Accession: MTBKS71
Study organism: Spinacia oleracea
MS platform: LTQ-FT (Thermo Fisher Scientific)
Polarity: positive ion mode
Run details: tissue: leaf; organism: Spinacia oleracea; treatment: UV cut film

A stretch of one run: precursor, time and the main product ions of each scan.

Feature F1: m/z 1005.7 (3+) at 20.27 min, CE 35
[
874.8  11
905.4  11
914.4  14
920.3  19
926.0  14
945.3  16
948.7  11
951.1  11
952.6  12
956.4  23
960.1  13
963.2  17
965.2  18
965.9  12
968.6  25
971.4  24
974.9  62
979.2  30
980.5  47
981.4  12
982.3  28
984.9  100
986.6  13
988.0  46
988.7  13
1211.4  15
1302.3  14
1329.9  12
1348.4  12
1360.0  14
1371.7  11
1395.7  11
1418.0  19
1426.3  16
1434.5  14
1435.4  15
]

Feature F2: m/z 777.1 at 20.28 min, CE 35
[
607.0  100
682.2  37
684.1  25
721.1  52
724.6  32
736.6  21
746.6  45
748.4  65
749.5  28
752.2  43
755.1  23
759.7  36
]

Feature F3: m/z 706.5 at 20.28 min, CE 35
[
607.0  100
612.0  59
650.1  26
654.3  24
655.8  49
658.3  32
680.5  51
682.5  23
683.5  46
686.8  45
689.0  29
]

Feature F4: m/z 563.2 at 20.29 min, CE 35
[
191.2  6
207.1  5
208.3  17
248.1  6
307.2  8
320.9  16
338.6  31
339.3  24
362.2  19
376.0  21
401.1  44
402.0  13
431.6  9
450.8  32
485.2  16
498.8  38
511.5  60
528.9  40
531.5  14
532.3  36
533.8  15
534.5  100
535.2  12
545.2  31
553.4  68
555.5  25
]

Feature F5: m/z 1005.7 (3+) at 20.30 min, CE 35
[
914.4  26
920.3  27
926.1  57
930.3  14
940.1  21
945.7  15
950.6  18
951.6  26
954.4  19
956.6  26
957.2  16
960.0  41
961.1  14
962.0  28
963.5  37
965.6  28
968.1  14
969.3  67
971.4  31
974.9  64
976.3  21
979.3  36
980.8  91
982.2  29
983.2  13
984.9  100
985.9  14
988.3  64
1211.6  21
1294.4  18
1302.6  19
1313.8  13
1360.5  15
1380.0  15
1418.1  27
1426.4  19
]

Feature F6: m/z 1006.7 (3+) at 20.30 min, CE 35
[
913.3  15
920.6  33
926.0  18
937.6  14
946.2  20
950.6  16
951.5  24
957.1  18
960.6  18
962.5  20
963.8  25
966.2  52
969.1  23
969.8  48
971.1  15
975.3  61
976.4  26
979.1  20
980.0  31
981.0  38
981.7  27
983.2  28
985.3  100
988.6  93
990.7  18
1211.6  18
1286.9  15
1293.7  15
1302.9  17
1314.1  15
1388.4  14
1389.3  14
1396.6  14
1426.5  18
1427.5  17
1435.8  15
]

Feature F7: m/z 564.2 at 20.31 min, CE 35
[
315.9  20
355.3  22
372.5  8
380.8  11
382.1  13
390.2  10
393.4  41
402.2  44
442.5  65
451.8  100
459.4  8
467.4  39
476.6  42
504.3  31
505.4  67
509.6  18
518.4  28
521.2  37
534.4  10
540.5  12
541.1  19
542.0  12
546.2  60
550.0  17
]

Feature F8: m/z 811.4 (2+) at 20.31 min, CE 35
[
308.2  3
399.1  1
421.2  2
439.1  2
456.2  2
666.1  22
666.9  5
671.5  3
680.1  71
681.0  11
682.4  2
722.3  7
723.0  14
727.7  6
728.6  3
736.6  100
737.5  18
780.5  1
788.1  12
788.9  3
792.7  3
793.6  7
994.4  5
995.3  3
1065.3  7
1066.3  4
1067.4  2
1136.5  2
1137.4  2
1164.4  20
1165.5  13
1166.5  5
1181.4  1
1221.5  12
1222.5  8
1223.5  2
]

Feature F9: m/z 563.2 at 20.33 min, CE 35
[
164.1  23
171.2  22
215.3  12
223.4  14
225.1  16
253.4  16
288.5  35
300.1  25
310.4  62
355.1  19
381.2  17
401.4  59
441.9  100
459.9  76
464.0  25
466.4  35
471.1  18
485.0  16
487.1  54
488.7  81
497.3  25
524.2  34
545.3  29
551.6  95
554.3  20
]

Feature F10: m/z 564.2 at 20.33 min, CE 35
[
201.6  57
221.1  23
262.9  26
267.3  14
295.1  33
308.2  21
321.6  11
381.9  27
401.5  12
402.4  35
404.3  11
419.1  10
421.2  15
422.3  18
424.4  14
459.0  61
460.2  41
462.0  17
475.8  57
478.1  24
485.4  40
489.1  33
493.4  53
497.3  66
502.9  52
520.6  17
521.2  53
521.9  8
535.2  100
545.8  81
546.4  71
553.3  45
555.4  37
]

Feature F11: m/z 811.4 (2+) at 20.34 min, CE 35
[
308.2  3
421.2  1
439.3  2
538.2  2
555.3  1
666.0  21
666.9  5
671.3  2
680.0  74
681.0  9
714.3  2
722.6  18
723.3  4
727.6  5
728.3  3
736.5  100
737.4  23
738.2  2
780.6  1
788.0  12
788.8  3
789.5  1
793.3  7
794.3  2
994.4  4
995.4  4
1065.3  8
1066.4  6
1067.4  2
1164.4  18
1165.5  15
1166.5  5
1221.5  11
1222.4  7
1223.4  2
1358.5  2
]

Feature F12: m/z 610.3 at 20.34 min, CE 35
[
174.2  2
192.2  2
195.2  17
196.1  2
204.2  1
215.2  1
224.2  3
236.2  10
237.3  1
242.2  1
334.2  1
336.2  3
337.2  1
348.1  2
354.2  1
365.2  12
366.3  5
368.2  12
369.2  2
380.2  2
397.2  100
398.2  25
404.2  2
413.3  2
434.2  3
435.3  2
436.2  12
437.3  3
448.2  100
449.3  23
560.3  1
577.2  23
578.2  10
591.2  2
592.2  3
]

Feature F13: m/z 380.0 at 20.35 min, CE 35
[
310.0  7
311.0  21
312.0  100
]

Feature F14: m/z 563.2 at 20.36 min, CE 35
[
189.3  10
207.3  15
250.0  16
351.1  26
385.2  26
387.0  49
401.4  33
410.4  21
413.2  44
420.0  10
433.1  51
444.1  44
456.2  18
461.1  62
462.0  23
485.1  23
492.2  71
497.1  64
504.9  66
513.1  16
515.0  8
516.1  23
527.2  19
532.8  24
534.0  100
535.0  43
544.5  21
545.5  11
]

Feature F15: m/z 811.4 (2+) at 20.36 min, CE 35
[
308.2  4
421.3  2
439.2  1
538.2  2
657.3  2
666.1  20
666.9  4
671.6  3
679.7  29
680.4  45
681.3  2
682.2  1
722.6  20
723.5  5
727.7  8
728.5  3
736.6  100
737.5  18
780.4  2
788.1  15
788.9  4
793.2  6
794.0  3
994.4  4
995.4  3
1065.5  8
1066.4  6
1067.5  2
1136.5  2
1137.5  2
1164.5  17
1165.5  16
1166.4  5
1221.5  9
1222.4  10
1223.5  2
]

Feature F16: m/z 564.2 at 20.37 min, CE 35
[
249.2  8
282.3  26
316.1  34
342.7  8
346.9  9
350.8  12
383.1  24
391.2  15
402.2  62
432.8  42
459.7  100
463.2  13
518.5  12
520.8  18
535.0  50
541.8  51
546.4  78
548.7  33
]

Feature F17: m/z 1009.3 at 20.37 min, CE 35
[
316.8  6
321.2  2
331.0  1
332.0  14
339.1  15
347.2  100
395.5  1
508.9  5
509.5  5
535.3  5
649.4  2
670.1  1
673.6  3
724.2  3
791.0  2
846.7  7
853.0  2
922.6  4
928.4  6
934.9  4
946.4  4
954.3  2
968.5  11
988.1  11
991.0  11
993.3  3
]

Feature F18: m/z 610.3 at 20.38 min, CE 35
[
174.1  4
192.1  2
195.1  19
196.3  2
224.2  3
236.1  8
237.2  1
242.1  1
336.1  3
337.1  2
348.3  1
353.2  1
354.4  1
365.2  16
366.2  5
368.2  11
369.3  3
380.3  2
397.2  91
398.3  25
404.1  2
413.2  2
434.2  3
436.2  13
437.2  3
448.2  100
449.3  22
560.2  2
577.2  22
578.3  8
591.3  3
592.2  3
]

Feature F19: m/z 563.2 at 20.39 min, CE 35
[
210.0  8
233.5  7
307.3  16
350.2  16
381.4  17
387.3  34
392.8  46
400.2  58
401.1  17
410.0  16
417.7  7
442.4  54
452.5  14
456.0  30
465.9  31
475.3  8
484.9  13
487.0  61
499.9  27
521.2  11
523.7  27
531.1  27
532.9  49
534.1  100
545.1  69
]

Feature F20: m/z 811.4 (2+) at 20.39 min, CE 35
[
308.2  3
396.1  1
421.2  1
439.3  2
456.2  2
538.4  2
666.1  21
667.0  4
671.9  2
680.1  64
680.9  9
681.5  2
722.3  10
723.0  11
727.6  6
728.5  2
736.6  100
737.4  17
764.2  2
779.6  2
788.1  16
789.0  2
793.1  6
794.0  5
994.4  5
995.3  2
1065.4  7
1066.3  5
1067.3  2
1136.5  2
1164.4  19
1165.4  16
1166.5  6
1221.5  10
1222.5  8
1223.4  3
]

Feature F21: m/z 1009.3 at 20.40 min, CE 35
[
316.0  5
321.1  3
331.1  3
332.1  12
339.1  16
347.0  100
449.4  5
478.0  4
491.0  3
501.3  2
509.1  13
559.3  8
670.9  7
684.9  8
726.6  8
730.1  8
792.4  2
834.4  11
879.8  14
958.4  3
970.9  18
972.9  13
977.7  14
978.4  10
983.4  12
]

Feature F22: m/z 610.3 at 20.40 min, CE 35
[
174.2  3
192.1  3
195.1  18
196.1  2
224.3  3
236.1  11
322.2  1
334.2  1
336.1  2
337.2  2
348.2  2
354.2  1
365.2  15
366.2  6
368.2  12
369.1  2
380.1  2
397.2  99
398.3  25
404.3  2
413.1  2
434.2  3
436.1  14
437.2  2
448.1  100
449.2  21
560.3  2
577.2  24
578.2  9
591.3  2
592.2  3
]

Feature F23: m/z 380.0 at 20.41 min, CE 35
[
310.2  12
311.2  41
312.0  100
]

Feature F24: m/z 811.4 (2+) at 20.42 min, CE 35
[
308.2  3
421.3  2
439.1  2
456.2  1
538.3  2
666.1  17
666.9  4
667.5  1
671.1  1
680.1  67
681.0  11
722.6  19
723.5  6
727.7  5
728.6  3
736.6  100
737.4  20
738.0  2
780.4  1
788.1  12
789.0  5
793.1  6
794.0  5
994.4  4
995.4  3
1037.4  1
1065.3  10
1066.5  7
1067.5  2
1164.4  17
1165.4  20
1166.4  5
1221.5  9
1222.5  7
1223.5  3
1359.5  1
]

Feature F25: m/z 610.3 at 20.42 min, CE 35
[
174.2  3
192.1  2
195.1  18
196.2  1
224.2  3
236.2  9
242.2  2
333.2  1
336.2  3
337.2  2
348.2  2
353.2  2
354.3  1
365.2  14
366.3  5
368.2  13
369.2  4
380.3  2
397.2  94
398.2  26
404.1  2
413.4  2
434.2  4
436.1  15
437.1  3
448.2  100
449.2  23
577.3  22
578.3  8
591.4  3
592.2  3
593.3  1
]

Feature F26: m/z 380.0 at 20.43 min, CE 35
[
310.0  9
311.0  31
311.9  100
]

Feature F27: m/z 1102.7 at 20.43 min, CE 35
[
339.2  6
357.2  3
372.2  3
391.2  4
392.3  3
485.2  18
486.2  24
487.3  8
504.3  6
505.3  5
515.2  4
536.3  2
599.2  3
607.3  11
608.2  9
632.4  6
633.2  4
647.3  26
648.4  17
665.3  67
666.2  100
746.4  2
834.6  3
874.1  3
875.2  2
891.7  4
892.4  9
893.2  6
970.5  3
971.4  5
989.5  5
1043.9  8
1044.5  22
1074.3  3
1083.6  7
1084.5  32
]

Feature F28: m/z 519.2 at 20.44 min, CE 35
[
180.6  12
204.0  19
243.9  11
263.3  25
283.5  42
324.3  19
340.2  15
345.0  18
357.3  100
361.7  78
364.0  16
372.1  19
386.3  26
404.1  25
455.3  29
460.1  20
472.4  56
475.1  18
483.2  28
493.2  31
501.1  62
505.1  35
]

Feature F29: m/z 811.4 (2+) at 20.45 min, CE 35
[
308.2  3
439.1  2
538.3  2
555.2  2
609.3  2
611.7  2
658.0  2
666.1  26
666.9  5
671.0  3
671.8  2
680.0  81
681.0  13
722.6  21
723.4  4
727.6  6
728.4  5
736.6  100
737.4  22
780.5  2
787.7  8
788.5  15
793.1  10
793.9  4
794.6  2
994.4  6
995.4  3
1065.4  10
1066.5  8
1067.4  3
1164.5  21
1165.5  16
1166.4  6
1221.5  10
1222.5  10
1223.5  3
]

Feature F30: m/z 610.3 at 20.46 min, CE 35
[
174.2  3
192.3  2
195.1  17
196.2  2
215.2  1
224.2  3
236.2  9
288.2  1
333.1  1
334.2  1
336.1  3
337.2  2
348.3  1
353.3  1
354.3  1
365.2  14
366.2  5
368.2  11
369.2  2
380.1  3
397.2  100
398.3  24
404.1  2
413.2  2
434.2  3
436.1  16
437.1  3
448.2  99
449.2  23
560.2  2
577.2  23
578.2  9
591.3  3
592.2  3
]

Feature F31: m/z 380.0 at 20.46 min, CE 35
[
310.0  9
311.1  36
312.0  100
]

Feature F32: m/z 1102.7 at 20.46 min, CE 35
[
339.1  7
350.3  2
357.1  3
391.3  4
485.3  19
486.3  15
487.3  3
504.2  5
505.2  4
514.1  5
515.1  3
519.3  3
607.3  8
608.4  11
620.4  3
638.5  2
647.2  26
648.3  33
665.2  55
666.2  100
745.1  2
746.2  2
817.1  3
834.4  2
860.0  6
874.0  2
876.1  4
876.8  3
892.6  6
893.4  5
971.2  3
988.4  3
989.3  8
1043.7  4
1044.5  26
1084.5  41
]

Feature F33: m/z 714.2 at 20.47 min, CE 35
[
359.9  29
643.6  24
689.6  30
690.7  24
695.2  40
697.0  100
]

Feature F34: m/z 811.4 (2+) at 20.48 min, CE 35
[
308.3  3
421.2  2
439.2  2
456.2  2
538.3  2
657.5  2
666.1  24
666.9  4
671.4  2
679.8  34
680.4  42
681.4  2
722.2  6
723.0  11
727.7  4
728.6  3
736.6  100
737.4  17
780.3  2
788.1  16
789.0  4
793.1  8
794.0  5
994.4  4
995.4  3
1065.4  8
1066.4  6
1067.5  2
1136.5  2
1164.5  19
1165.4  16
1166.5  5
1221.5  10
1222.5  8
1223.6  3
1359.4  1
]

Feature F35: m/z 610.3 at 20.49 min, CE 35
[
174.2  3
192.2  2
195.1  17
196.2  2
215.3  1
224.2  3
236.1  9
237.2  1
242.1  1
322.2  1
334.2  1
336.3  2
337.2  2
348.2  2
353.2  1
354.1  1
365.2  15
366.2  6
367.6  2
368.2  11
369.3  3
380.2  2
397.2  95
398.2  25
404.2  3
413.2  2
434.1  3
436.2  12
437.3  2
448.2  100
449.3  25
560.2  1
577.2  25
578.3  8
591.3  2
592.2  3
]

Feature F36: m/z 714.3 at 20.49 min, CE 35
[
360.0  31
561.0  38
685.5  39
695.4  47
697.0  100
]

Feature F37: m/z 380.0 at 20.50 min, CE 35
[
310.0  7
311.1  31
311.9  100
]

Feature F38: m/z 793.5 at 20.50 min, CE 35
[
747.8  51
750.8  26
753.6  32
770.4  38
772.7  60
774.4  100
]

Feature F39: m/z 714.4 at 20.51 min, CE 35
[
561.3  21
643.9  43
678.5  23
685.5  49
695.3  24
697.2  100
]

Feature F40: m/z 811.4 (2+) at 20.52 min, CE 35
[
308.2  5
456.1  2
609.2  2
611.6  2
658.1  2
666.0  28
666.9  8
671.2  4
672.0  2
680.1  96
681.0  18
682.1  2
722.3  10
723.1  16
727.7  9
728.5  3
736.3  65
736.9  100
780.3  4
788.1  22
789.0  5
793.0  11
793.9  8
994.4  6
995.4  4
1065.4  12
1066.4  10
1067.4  3
1136.5  3
1164.5  23
1165.5  21
1166.5  6
1221.4  13
1222.5  13
1223.5  4
1358.5  3
]
